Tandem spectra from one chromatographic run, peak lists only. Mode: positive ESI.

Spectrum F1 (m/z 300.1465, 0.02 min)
110.1046 8
123.1512 10
162.1331 7
240.1880 10
265.2986 17
268.3332 35
282.1961 68
283.2140 100
283.9374 13
291.0755 12

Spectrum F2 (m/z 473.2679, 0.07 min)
301.1888 21
369.3618 25
375.2510 27
388.1082 34
391.9407 26
413.1129 64
415.3457 38
441.4742 36
455.4543 100
456.4379 81

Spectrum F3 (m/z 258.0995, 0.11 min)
109.9411 1
119.0674 1
123.0637 2
149.9452 2
165.8274 2
168.8090 2
169.1539 2
229.1207 2
237.1174 2
258.0976 100

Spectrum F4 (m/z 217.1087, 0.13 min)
59.0782 4
111.0739 42
118.9534 8
147.1674 10
155.0620 98
173.1587 97
175.1675 6
199.1735 100

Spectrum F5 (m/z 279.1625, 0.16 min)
89.0982 12
121.1102 11
135.1593 17
149.1326 46
197.0798 14
205.1254 100
219.1071 29
220.9937 37
243.0556 19
261.2009 35

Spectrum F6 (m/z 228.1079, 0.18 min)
119.1525 2
139.0147 3
179.2026 2
216.2235 3
220.2615 3
228.1064 100

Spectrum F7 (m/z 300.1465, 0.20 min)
136.1645 2
195.2352 6
212.1968 3
214.2685 13
238.9639 2
240.0832 4
258.8338 5
282.1430 47
283.2627 100
285.3531 9

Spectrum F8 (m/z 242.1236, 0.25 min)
142.1782 6
154.0679 1
165.1418 6
182.1268 21
199.1553 4
224.2723 67
225.2505 100

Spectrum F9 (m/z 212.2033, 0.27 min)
99.0506 13
127.0396 5
136.0767 100
148.1755 7
194.1641 48

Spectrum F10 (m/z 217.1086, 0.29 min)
96.9596 4
128.1386 6
129.1034 2
143.0863 3
155.0414 89
156.1236 3
157.0195 12
158.0582 29
173.1117 59
199.1537 100

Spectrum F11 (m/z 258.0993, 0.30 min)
142.8285 2
156.9974 2
207.1352 2
208.2408 2
219.1404 2
228.8802 2
252.1854 2
258.0977 100

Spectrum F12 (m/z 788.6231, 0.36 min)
184.0042 100
510.3394 6
533.7029 5
550.6052 8
586.5098 5
603.4816 31
702.2332 9
702.9705 5
736.8250 7
770.8930 13

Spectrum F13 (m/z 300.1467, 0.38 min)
81.1050 11
123.0896 16
212.1642 9
213.1232 17
226.2354 8
257.0960 9
268.3115 44
273.3056 15
282.2638 13
283.2876 100

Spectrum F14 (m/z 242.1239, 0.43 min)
71.9606 16
113.0916 17
128.0835 3
207.2628 20
224.2316 60
225.2110 100

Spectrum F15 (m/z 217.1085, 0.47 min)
111.9352 2
125.1254 2
129.1433 1
155.1551 72
158.0956 2
173.1414 100
173.9146 6
199.1017 65

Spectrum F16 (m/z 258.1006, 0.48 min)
97.9608 2
118.8628 2
124.8328 2
133.1303 2
152.0221 2
156.1787 2
190.9727 2
225.0646 2
239.7692 2
258.0972 100

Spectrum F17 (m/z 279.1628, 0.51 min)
137.1396 10
149.0851 43
174.0344 10
182.0002 5
197.2189 16
205.0939 100
219.2229 9
221.1091 25
223.2118 9
261.2076 53

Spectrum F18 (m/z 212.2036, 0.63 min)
123.1303 5
136.1396 100
140.1620 79
148.1193 29
149.1968 7
152.1722 31
153.1378 44
170.1628 48
180.2048 21
187.8916 10

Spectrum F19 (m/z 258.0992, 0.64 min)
153.0034 2
153.0132 2
160.9393 2
199.0420 2
228.9521 2
240.7722 2
246.1243 2
258.0975 100

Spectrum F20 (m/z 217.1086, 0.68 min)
128.1540 6
155.1134 61
161.1766 8
173.1707 95
189.2248 3
199.0527 100

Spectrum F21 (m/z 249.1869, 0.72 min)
67.0831 11
118.1460 7
151.0977 11
160.2083 28
176.1917 100
193.1824 17
207.2305 8
221.0537 6
231.2183 9
232.1158 7

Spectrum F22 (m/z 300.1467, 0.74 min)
99.0303 6
172.2126 5
211.1429 7
215.2085 8
220.2006 18
225.2873 16
243.2014 9
264.2838 37
269.2202 11
283.3509 100

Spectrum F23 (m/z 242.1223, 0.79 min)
96.0310 1
102.9456 1
139.1609 1
183.8456 1
207.0385 1
207.1386 3
216.1391 1
242.1222 100

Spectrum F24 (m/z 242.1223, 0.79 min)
88.1213 6
135.1006 7
142.1474 7
156.1783 3
196.1349 6
207.2542 12
214.2705 15
223.1345 12
224.2342 100
225.2781 56

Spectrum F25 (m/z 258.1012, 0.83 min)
139.8878 2
203.8618 2
258.0975 100

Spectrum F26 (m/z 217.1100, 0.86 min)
111.0795 36
129.0684 39
155.2015 100
173.0549 84
175.9327 10
199.1861 57

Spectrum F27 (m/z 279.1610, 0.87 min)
133.9396 69
134.8502 65
178.8209 70
179.1340 65
214.2306 63
220.9731 100

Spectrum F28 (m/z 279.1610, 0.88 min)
109.1278 16
137.1347 10
139.1628 9
149.1130 54
151.1454 17
205.0318 100
221.1411 22
225.2477 10
231.0216 11
261.1794 40

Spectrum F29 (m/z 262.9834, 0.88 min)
101.0076 13
105.0306 100
118.0309 27
149.0885 36
164.9740 24
181.1762 14
227.2781 31
245.2200 77

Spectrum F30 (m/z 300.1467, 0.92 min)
212.2335 14
225.2218 8
227.1833 17
229.0991 7
268.3118 30
272.0887 3
282.0887 42
283.2004 100

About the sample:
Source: Homo sapiens
Acquired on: LTQ Orbitrap Velos
Sample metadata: treatment: viral protein NSP4 plasmid; material: cells; time: 48 h; strain: HEK293T
Project: A global lipid map reveals host dependency factors conserved across SARS-CoV-2 variants
Keywords: SARS-CoV-2, coronavirus, COVID-19, lipidomics, triacylglycerol, lipid droplets
